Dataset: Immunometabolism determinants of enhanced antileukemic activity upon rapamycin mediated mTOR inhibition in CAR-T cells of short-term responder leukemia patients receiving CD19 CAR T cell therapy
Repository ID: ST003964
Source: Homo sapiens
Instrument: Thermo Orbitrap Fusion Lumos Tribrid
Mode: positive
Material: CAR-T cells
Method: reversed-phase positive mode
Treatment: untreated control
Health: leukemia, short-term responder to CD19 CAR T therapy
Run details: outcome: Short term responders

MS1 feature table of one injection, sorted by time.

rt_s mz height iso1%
844 832.5842 3.0e5 -
845 413.1786 4.5e5 -
845 462.2701 4.5e5 -
845 787.6685 3.5e5 -
845 811.6038 3.3e5 -
845 509.3096 3.2e5 -
845 379.2842 3.0e5 -
845 282.9105 4.4e5 -
845 475.2971 3.2e5 -
846 534.3275 4.2e5 -
847 311.2220 1.2e6 -
847 342.3003 6.7e5 -
847 328.2483 4.1e5 -
847 455.2646 4.0e5 -
847 243.1952 3.4e5 -
847 116.0526 1.1e6 -
847 319.2251 6.2e5 -
847 393.2628 4.8e5 -
847 283.1154 3.4e5 -
847 522.2909 3.2e5 -
847 368.3160 3.2e5 -
847 290.1966 3.1e5 -
848 111.5215 7.8e5 -
848 314.2692 6.1e5 -
848 355.2109 4.6e5 -
848 533.2568 3.9e5 -
848 368.1743 3.2e5 -
848 353.2327 8.2e5 -
848 243.1228 4.9e5 -
848 280.2353 4.1e5 -
848 439.1939 4.0e5 -
848 388.3059 3.7e5 -
849 790.5885 6.3e5 65
849 395.1677 3.8e5 -
849 340.3938 3.3e5 -
849 393.3002 3.3e5 -
850 335.2581 5.2e5 -
850 195.1744 4.9e5 -
850 366.3001 3.9e5 -
850 299.1857 3.8e5 -
850 474.2704 3.8e5 -
850 338.2175 3.6e5 -
850 409.2951 3.5e5 -
850 153.1274 3.4e5 -
850 289.1647 3.1e5 -
850 527.2466 3.0e5 -
850 251.2007 7.2e5 -
850 286.2378 5.4e5 -
850 703.5072 4.7e5 79
850 376.1966 3.2e5 -
851 269.2112 1.0e6 -
852 271.2268 2.2e6 20
852 253.2163 5.7e5 -
852 321.2424 4.3e5 -
852 437.2545 4.2e5 -
852 265.1797 3.6e5 -
852 418.2802 3.6e5 -
852 367.2842 3.5e5 -
852 370.2951 3.3e5 -
852 307.2268 3.1e5 -
852 267.1721 1.7e6 -
852 387.2894 1.4e6 -
852 353.2687 6.0e5 -
852 123.9643 4.9e5 -
852 550.2899 4.9e5 -
852 330.1607 4.3e5 -
852 286.1651 4.2e5 -
852 427.1941 3.9e5 -
852 502.3741 3.9e5 -
852 330.2276 3.8e5 -
852 433.2934 3.7e5 -
852 225.2214 3.6e5 -
852 472.3632 3.5e5 -
852 256.1544 3.5e5 -
852 323.2218 3.4e5 -
853 681.4928 8.4e5 69
853 395.3157 4.3e5 -
853 459.2576 4.0e5 -
853 445.2414 4.0e5 -
853 512.3065 3.7e5 -
853 165.1274 3.6e5 -
853 388.2694 3.6e5 -
853 462.3066 3.4e5 -
853 309.2426 3.4e5 -
853 233.1538 3.3e5 -
853 531.2778 4.6e5 -
853 122.1016 3.9e5 -
853 343.2111 3.4e5 -
853 145.1012 3.0e5 -
854 204.1383 9.4e5 -
854 437.3740 7.7e5 -
854 249.1849 6.5e5 -
854 100.0137 4.0e5 -
854 539.3204 3.6e5 -
854 307.1531 3.5e5 -
854 467.2999 4.1e5 -
854 462.2699 3.6e5 -
854 191.1431 3.4e5 -
855 525.1802 1.1e6 -
855 241.2163 6.3e5 -
855 494.3243 4.6e5 -
855 219.1745 3.4e5 -
856 494.8119 2.0e6 -
856 508.8278 1.4e6 -
856 467.8012 1.2e6 -
856 504.8335 1.1e6 -
856 659.4820 9.9e5 -
856 488.8222 9.9e5 -
856 447.0995 5.3e5 -
856 196.0055 5.2e5 -
856 128.9507 4.5e5 -
856 137.9874 4.1e5 -
856 263.1641 3.8e5 -
856 533.2567 3.7e5 -
856 374.2901 3.1e5 -
856 429.0888 8.5e5 -
856 221.1174 4.6e5 -
856 344.2431 3.7e5 -
856 485.2356 3.2e5 -
856 337.2369 3.2e5 -
856 507.3302 3.2e5 -
857 379.2835 5.0e5 -
857 321.2791 4.1e5 -
857 282.9105 4.0e5 -
857 117.9595 3.1e5 -
857 223.9886 9.7e5 -
857 554.2875 9.4e5 -
857 292.1758 4.6e5 -
857 365.2682 4.6e5 -
857 449.2891 4.4e5 -
857 449.3256 3.6e5 -
858 568.3371 5.5e5 -
858 357.3000 4.5e5 -
858 100.0131 4.5e5 -
858 203.1431 3.4e5 -
858 599.3411 3.0e5 -
859 372.2746 3.9e5 -
859 339.2713 3.5e5 -
859 559.3088 3.3e5 -
859 377.2670 6.7e5 -
859 451.3044 4.9e5 -
859 298.2743 4.4e5 -
859 290.1965 4.2e5 -
859 415.2326 3.8e5 -
859 286.1650 3.2e5 -
859 226.1804 3.1e5 -
859 199.1693 3.0e5 -
860 372.3108 6.1e5 -
860 428.3370 5.4e5 -
860 364.1966 4.9e5 -
860 518.3330 3.8e5 -
860 427.1943 3.6e5 -
860 365.1360 3.3e5 -
860 137.0597 3.1e5 -
860 659.9833 7.4e5 -
860 638.4715 4.8e5 -
860 214.2166 4.5e5 -
860 207.1014 4.0e5 -
860 453.2099 3.8e5 -
860 522.2916 3.5e5 -
860 379.2114 3.4e5 -
861 637.4686 1.6e6 55
861 163.0753 1.2e6 -
861 411.3107 5.8e5 -
861 433.2934 4.4e5 -
861 397.2937 4.1e5 -
861 366.2485 3.7e5 -
861 376.1966 3.5e5 -
861 410.2754 3.5e5 -
861 364.2695 3.4e5 -
862 504.3092 1.1e6 -
862 336.3263 5.1e5 -
862 489.2304 3.9e5 -
862 283.1155 3.2e5 -
862 372.3472 1.8e6 -
862 354.3366 1.4e6 -
862 505.3132 7.3e5 -
862 649.4011 6.0e5 -
862 848.6300 6.0e5 -
862 495.2571 5.6e5 -
862 345.1522 5.5e5 -
862 443.2632 4.8e5 -
862 122.1005 4.0e5 -
862 391.2838 3.4e5 -
862 341.2870 3.2e5 -
862 293.1364 3.0e5 -
863 394.3292 9.6e5 -
863 115.9640 7.9e5 -
863 531.4078 7.2e5 -
863 363.2894 5.8e5 -
863 155.0702 4.2e5 -
863 321.2422 4.0e5 -
863 439.2697 3.9e5 -
863 407.2426 3.7e5 -
863 346.1858 3.5e5 -
863 407.2790 3.3e5 -
863 291.2686 6.9e5 -
863 427.2689 5.6e5 -
863 137.1325 5.2e5 -
863 464.2487 4.7e5 -
